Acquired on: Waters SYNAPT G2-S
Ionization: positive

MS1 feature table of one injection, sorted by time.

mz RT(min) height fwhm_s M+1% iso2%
808.688 17.98 3.9e2 8 - -
321.153 17.99 5.3e2 21 - -
354.153 17.99 5.0e2 4 - -
839.748 17.99 4.7e2 14 66 -
263.057 17.99 4.1e2 12 - -
381.123 17.99 7.5e2 29 - -
668.231 17.99 7.2e2 41 - -
920.816 17.99 4.5e2 12 - -
250.070 17.99 4.0e2 23 - -
407.122 17.99 3.9e2 25 - -
878.770 18.00 5.8e2 7 - -
852.759 18.00 5.8e2 6 - -
308.152 18.00 5.7e2 16 - -
332.150 18.00 4.8e2 23 - -
108.993 18.00 4.3e2 12 - -
213.093 18.00 6.2e2 8 - -
848.731 18.00 5.5e2 17 - -
810.711 18.00 5.5e2 11 - -
813.252 18.00 4.4e2 12 - -
1081.301 18.00 4.2e2 20 - -
973.278 18.08 6.9e2 16 - -
161.049 18.08 4.4e2 8 - -
906.799 18.08 3.9e2 31 79 -
820.697 18.10 5.9e2 9 - -
1105.807 18.10 4.2e2 22 - -
920.278 18.11 7.7e2 4 - -
431.168 18.11 6.9e2 10 - -
1107.302 18.11 6.6e2 3 - -
367.109 18.11 6.0e2 34 - -
86.060 18.11 3.9e2 9 - -
1080.305 18.14 4.4e2 14 - -
325.183 18.14 4.8e2 6 - -
948.272 18.17 4.8e2 8 - -
838.743 18.17 4.6e2 21 - -
371.103 18.17 4.2e2 22 - -
138.949 18.17 5.1e2 6 - -
121.030 18.17 4.7e2 6 - -
147.044 18.21 7.2e2 41 - -
161.058 18.21 6.0e2 4 - -
354.154 18.21 5.6e2 23 - -
972.284 18.21 5.6e2 9 - -
880.785 18.21 4.6e2 13 - -
275.037 18.21 4.0e2 17 - -
841.243 18.21 3.9e2 12 - -
340.176 18.21 6.4e2 46 - -
1080.808 18.21 5.5e2 9 - -
934.830 18.21 4.0e2 5 - -
133.061 18.21 3.8e2 27 - -
231.102 18.22 6.3e2 7 - -
946.783 18.22 5.4e2 5 - -
92.999 18.22 5.0e2 49 - -
656.215 18.22 7.4e2 10 - -
813.242 18.22 5.8e2 5 - -
848.724 18.22 5.1e2 3 - -
973.281 18.22 4.9e2 8 - -
815.251 18.22 4.0e2 7 - -
389.113 18.25 5.8e2 11 - -
182.186 18.29 6.0e2 5 - -
947.781 18.31 4.4e2 13 - -
1079.804 18.31 4.3e2 24 - -
457.180 18.31 4.0e2 6 - -
285.324 18.32 4.0e2 22 - -
111.090 18.32 7.8e2 23 - -
171.145 18.32 5.9e2 9 - -
974.279 18.32 5.8e2 21 - -
147.044 18.32 5.7e2 21 - -
822.717 18.32 5.1e2 14 - -
280.129 18.32 4.2e2 13 - -
161.049 18.34 5.2e2 14 - -
250.995 18.34 4.2e2 23 - -
787.746 18.34 4.0e2 38 - -
169.140 18.38 5.8e2 11 - -
325.183 18.38 4.8e2 7 - -
329.303 18.38 4.3e2 14 - -
177.073 18.39 4.4e2 21 - -
902.768 18.39 4.2e2 13 - -
351.096 18.39 4.6e2 8 - -
259.101 18.39 4.5e2 6 - -
1159.814 18.39 4.0e2 13 - -
813.246 18.39 6.2e2 5 - -
839.744 18.39 5.8e2 14 69 -
343.285 18.39 5.3e2 6 - -
922.832 18.39 4.4e2 10 - -
447.112 18.39 3.9e2 14 - -
867.281 18.42 6.9e2 25 - -
947.772 18.42 6.7e2 10 - -
920.777 18.42 4.9e2 16 - -
361.352 18.42 4.4e2 9 - -
304.289 18.42 4.3e2 27 - -
473.381 18.42 4.0e2 8 - -
301.274 18.44 5.6e2 38 - -
836.735 18.44 5.2e2 7 - -
808.696 18.44 4.7e2 32 52 -
268.254 18.45 6.5e2 8 - -
946.279 18.45 6.4e2 4 91 68
848.731 18.45 6.0e2 10 - -
213.072 18.45 5.1e2 15 - -
339.164 18.45 4.3e2 16 - -
974.285 18.45 4.2e2 3 - -
212.180 18.45 4.2e2 28 - -
348.162 18.45 3.8e2 14 - -
192.069 18.45 7.1e2 23 - -
841.246 18.45 5.8e2 9 - -
656.210 18.45 5.6e2 4 48 -
796.700 18.45 5.4e2 8 - -
787.742 18.45 5.4e2 3 - -
920.274 18.46 7.1e2 18 89 34
347.168 18.46 6.8e2 5 - -
351.100 18.46 6.4e2 6 - -
972.271 18.46 4.9e2 9 - -
371.314 18.46 4.2e2 3 - -
177.068 18.46 4.1e2 2 - -
849.725 18.46 3.8e2 15 - -
945.777 18.47 5.4e2 8 - -
1106.310 18.47 4.8e2 9 - -
794.686 18.47 4.6e2 11 - -
822.711 18.48 6.2e2 13 - -
298.138 18.48 5.2e2 6 - -
308.152 18.48 4.1e2 9 - -
841.744 18.49 5.3e2 17 - -
268.257 18.49 4.0e2 6 - -
974.776 18.55 7.3e2 4 - -
179.050 18.58 3.9e2 38 - -
1027.269 18.58 3.9e2 8 - -
300.135 18.58 4.5e2 8 - -
233.075 18.58 3.8e2 4 - -
948.268 18.61 4.2e2 3 - -
973.273 18.61 7.3e2 25 - -
946.776 18.61 5.9e2 3 - -
1080.305 18.61 5.6e2 5 - -
1186.333 18.61 3.9e2 32 - -
457.176 18.62 4.6e2 11 - -
814.743 18.62 5.2e2 19 - -
136.009 18.63 7.4e2 4 - -
343.279 18.64 4.3e2 4 - -
868.276 18.64 5.4e2 19 - -
233.078 18.66 4.1e2 6 - -
840.750 18.66 7.1e2 2 - -
251.026 18.66 3.9e2 4 - -
867.273 18.66 6.9e2 8 - -
338.086 18.66 4.2e2 5 - -
1134.301 18.67 4.8e2 4 - -
281.145 18.69 4.0e2 4 - -
973.277 18.69 6.7e2 14 - -
1000.775 18.69 5.2e2 7 - -
1133.307 18.72 5.3e2 7 - -
972.284 18.72 4.1e2 6 - -
814.244 18.72 7.9e2 27 - -
338.083 18.75 3.9e2 12 - -
161.047 18.80 7.4e2 4 - -
389.114 18.80 4.6e2 11 - -
656.216 18.81 7.3e2 13 - -
919.272 18.81 6.4e2 13 - -
213.092 18.81 5.9e2 13 - -
839.752 18.81 4.6e2 9 54 -
407.121 18.81 4.5e2 5 - -
321.135 18.81 3.8e2 5 - -
317.075 18.82 7.8e2 6 - -
132.014 18.82 5.6e2 15 - -
810.708 18.82 4.7e2 7 - -
280.130 18.82 3.9e2 3 - -
131.050 18.82 3.9e2 8 - -
236.055 18.83 7.3e2 17 - -
822.712 18.83 6.2e2 11 - -
268.253 18.83 5.7e2 6 - -
332.151 18.83 4.1e2 8 - -
381.204 18.83 4.1e2 6 - -
551.479 18.83 3.8e2 12 - -
213.089 18.83 7.6e2 3 - -
813.746 18.83 5.6e2 8 - -
381.123 18.84 7.3e2 20 - -
101.004 18.84 6.7e2 6 - -
1079.817 18.84 6.3e2 4 - -
1106.306 18.84 5.2e2 3 - -
876.750 18.84 4.8e2 10 68 -
381.200 18.84 4.7e2 7 - -
919.778 18.84 4.3e2 25 - -
377.205 18.84 4.2e2 11 - -
338.087 18.84 4.2e2 2 - -
900.754 18.84 4.0e2 11 - -
824.728 18.85 6.0e2 5 - -
668.237 18.85 5.3e2 5 - -
945.775 18.85 5.3e2 6 - -
351.098 18.85 4.7e2 5 - -
259.103 18.86 5.6e2 7 - -
656.222 18.86 5.5e2 6 - -
1107.307 18.86 4.5e2 5 - -
371.313 18.86 4.4e2 10 - -
178.055 18.88 7.6e2 21 - -
1133.316 18.88 5.1e2 4 - -
999.776 18.88 4.5e2 16 - -
1107.794 18.88 4.0e2 5 - -
972.777 18.89 4.2e2 22 - -
850.738 18.91 6.7e2 8 - -
347.168 18.91 6.1e2 32 - -
947.283 18.91 3.8e2 4 - -
1105.806 18.91 3.8e2 16 - -
973.775 18.91 5.5e2 14 - -
796.697 18.91 5.2e2 11 - -
668.228 18.91 5.0e2 11 69 -
170.124 18.91 5.0e2 20 - -
1079.310 18.91 4.6e2 9 - -
902.770 18.91 4.4e2 11 - -
161.057 18.91 4.4e2 10 - -
822.704 18.91 4.3e2 6 - -
834.714 18.91 4.3e2 20 - -
431.168 18.91 4.3e2 5 - -
842.247 18.91 4.1e2 6 - -
813.243 18.92 6.4e2 10 - -
972.276 18.92 5.6e2 17 - -
814.750 18.92 5.4e2 8 - -
354.155 18.92 5.0e2 29 - -
363.190 18.92 4.5e2 17 - -
780.669 18.92 4.3e2 10 - -
867.252 18.92 3.9e2 11 - -
813.251 18.92 5.9e2 11 - -
921.773 18.92 3.8e2 6 - -
848.729 18.93 6.1e2 11 - -
338.082 18.99 4.6e2 7 - -
79.054 19.00 6.7e2 18 - -
921.267 19.00 4.2e2 6 - -
849.731 19.00 4.0e2 12 - -
523.447 19.00 3.9e2 2 - -
214.085 19.02 5.1e2 10 - -
822.717 19.02 5.1e2 8 - -
522.573 19.02 3.9e2 24 - -
381.125 19.03 6.7e2 27 - -
815.244 19.06 4.1e2 32 - -
877.760 19.06 4.0e2 11 - -
338.088 19.08 5.2e2 4 - -
794.685 19.08 4.6e2 6 42 -
875.748 19.08 3.8e2 16 - -
329.304 19.08 4.9e2 6 - -
1079.802 19.08 4.2e2 26 115 -
169.142 19.09 6.6e2 6 - -
361.352 19.09 5.3e2 17 - -
1081.304 19.09 3.9e2 15 - -
473.379 19.09 6.7e2 15 - -
808.700 19.09 5.6e2 16 - -
251.026 19.09 4.0e2 15 - -
399.341 19.09 4.0e2 12 - -
810.715 19.09 3.9e2 19 - -
371.312 19.10 6.1e2 16 - -
256.130 19.10 3.8e2 5 - -
656.216 19.13 7.6e2 15 - -
841.247 19.13 5.3e2 11 - -
250.995 19.13 4.5e2 19 - -
269.107 19.13 4.0e2 14 - -
255.027 19.13 3.9e2 23 - -
947.272 19.14 7.5e2 4 79 -
231.100 19.14 6.9e2 35 - -
836.727 19.14 5.9e2 7 - -
212.181 19.14 4.2e2 10 - -
151.112 19.14 3.8e2 75 - -
158.092 19.14 5.2e2 16 - -
132.013 19.14 4.4e2 4 - -
920.259 19.14 3.9e2 3 - -
194.972 19.15 6.2e2 19 - -
820.697 19.15 4.6e2 6 61 -
325.185 19.15 4.3e2 5 - -
388.129 19.15 5.6e2 9 - -
321.154 19.15 4.3e2 6 - -
411.094 19.15 4.0e2 8 - -
177.071 19.15 3.9e2 16 - -
1133.311 19.16 5.4e2 12 - -
325.129 19.16 4.5e2 16 - -
1052.807 19.16 3.8e2 39 - -
444.156 19.17 7.4e2 20 - -
1106.812 19.17 5.4e2 6 - -
668.233 19.17 7.0e2 2 - -
876.758 19.17 6.4e2 7 - -
192.070 19.18 5.5e2 3 - -
1000.776 19.18 4.1e2 21 - -
246.071 19.22 3.9e2 9 - -
1132.309 19.24 4.0e2 12 - -
840.746 19.31 7.8e2 11 58 -
1106.806 19.31 5.1e2 16 - -
839.747 19.31 5.3e2 9 - -
126.100 19.31 5.3e2 5 - -
868.276 19.31 5.2e2 10 - -
824.719 19.31 4.0e2 22 - -
147.044 19.32 5.9e2 4 - -
233.076 19.32 5.7e2 12 - -
364.176 19.32 5.6e2 17 - -
161.047 19.32 7.8e2 4 - -
921.274 19.32 5.4e2 9 - -
948.281 19.32 4.0e2 17 - -
864.752 19.32 3.8e2 3 - -
178.057 19.34 4.3e2 9 - -
874.738 19.34 4.2e2 6 - -
822.721 19.34 4.0e2 11 - -
840.248 19.34 3.8e2 10 - -
973.278 19.34 7.3e2 16 61 -
920.774 19.34 6.1e2 4 - -
238.102 19.34 5.0e2 7 - -
919.772 19.34 4.1e2 6 - -
334.167 19.35 6.2e2 18 - -
381.202 19.35 5.4e2 29 - -
1080.305 19.35 4.5e2 23 64 -
850.742 19.36 5.5e2 11 - -
263.046 19.36 4.4e2 3 - -
815.252 19.36 4.4e2 2 - -
668.231 19.37 6.4e2 11 - -
171.145 19.37 4.8e2 17 - -
823.715 19.37 4.4e2 22 - -
1080.294 19.37 4.4e2 3 66 -
1107.809 19.37 4.7e2 8 - -
206.133 19.38 6.1e2 15 - -
919.779 19.38 4.7e2 10 - -
1105.804 19.38 4.1e2 7 - -
947.277 19.38 6.3e2 11 - -
974.282 19.38 5.7e2 11 - -
1186.325 19.38 5.4e2 5 - -
975.272 19.38 4.9e2 11 - -
213.091 19.38 4.5e2 24 - -
298.169 19.38 4.3e2 10 - -
1080.802 19.38 3.8e2 16 - -
824.729 19.38 4.9e2 11 - -
848.745 19.38 4.6e2 4 - -
136.011 19.39 7.8e2 5 - -
919.286 19.39 5.3e2 2 - -
161.057 19.39 5.2e2 4 - -
1000.773 19.39 4.7e2 3 - -
389.113 19.39 4.5e2 6 - -
361.353 19.39 4.0e2 4 - -
551.478 19.39 3.9e2 21 - -
813.747 19.41 7.7e2 7 - -
946.786 19.41 6.3e2 12 - -
810.713 19.51 4.4e2 6 - -
285.324 19.52 5.2e2 34 - -
1133.311 19.52 5.5e2 13 - -
851.745 19.52 5.1e2 19 - -
877.758 19.52 4.4e2 6 59 -
1080.808 19.53 4.6e2 5 - -
340.178 19.53 3.9e2 22 - -
1000.779 19.53 3.8e2 4 - -
972.277 19.54 5.7e2 9 - -
796.694 19.55 4.9e2 5 - -
241.228 19.55 4.2e2 14 - -
180.994 19.55 6.0e2 7 - -
213.072 19.55 7.2e2 11 - -
813.245 19.55 6.9e2 8 - -
921.277 19.55 6.5e2 14 - -
974.272 19.55 5.6e2 5 - -
867.263 19.55 5.5e2 6 - -
425.133 19.55 5.4e2 15 - -
839.744 19.55 4.9e2 18 82 -
813.254 19.56 5.0e2 6 - -
1079.815 19.58 4.2e2 6 - -
300.135 19.58 4.0e2 9 - -
973.276 19.59 6.1e2 15 - -
320.154 19.60 4.8e2 2 - -
178.054 19.61 6.5e2 16 - -
836.718 19.61 5.1e2 4 - -
192.070 19.61 4.9e2 24 - -
238.018 19.61 4.9e2 13 - -
808.693 19.61 4.0e2 4 - -
1107.291 19.61 3.9e2 3 - -
161.048 19.61 7.3e2 12 - -
822.712 19.61 7.2e2 11 - -
171.145 19.61 5.5e2 3 - -
796.698 19.61 5.3e2 9 - -
304.289 19.61 4.6e2 12 - -
866.256 19.61 4.4e2 5 - -
1105.807 19.61 3.8e2 13 - -
947.786 19.62 4.7e2 10 - -
825.730 19.62 3.8e2 5 - -
840.742 19.63 5.5e2 9 - -
444.164 19.63 4.9e2 6 - -
111.024 19.69 4.5e2 10 - -
363.190 19.72 4.1e2 9 - -
133.061 19.75 5.2e2 13 - -
395.048 19.75 4.1e2 20 - -
178.057 19.76 4.2e2 4 - -
782.683 19.76 4.0e2 9 - -
947.762 19.78 4.6e2 6 - -
945.783 19.78 5.4e2 3 - -
182.186 19.78 5.1e2 11 - -
849.737 19.78 4.7e2 6 - -
920.780 19.78 4.4e2 14 - -
868.264 19.78 4.2e2 10 - -
1080.318 19.78 3.9e2 2 - -
1081.301 19.78 3.8e2 24 - -
300.136 19.78 3.8e2 15 - -
263.046 19.78 6.9e2 2 - -
256.132 19.78 5.6e2 5 - -
93.000 19.78 4.1e2 4 - -
813.254 19.78 4.0e2 2 - -
948.283 19.78 4.0e2 3 - -
834.714 19.79 6.1e2 5 - -
329.304 19.79 5.5e2 8 - -
974.279 19.79 4.9e2 8 - -
920.263 19.79 3.9e2 6 - -
180.993 19.79 5.3e2 8 - -
250.995 19.79 4.4e2 6 - -
213.092 19.80 5.5e2 8 - -
840.746 19.80 5.0e2 15 - -
822.716 19.82 6.0e2 20 - -
824.734 19.84 4.3e2 5 - -
169.141 19.85 6.2e2 7 - -
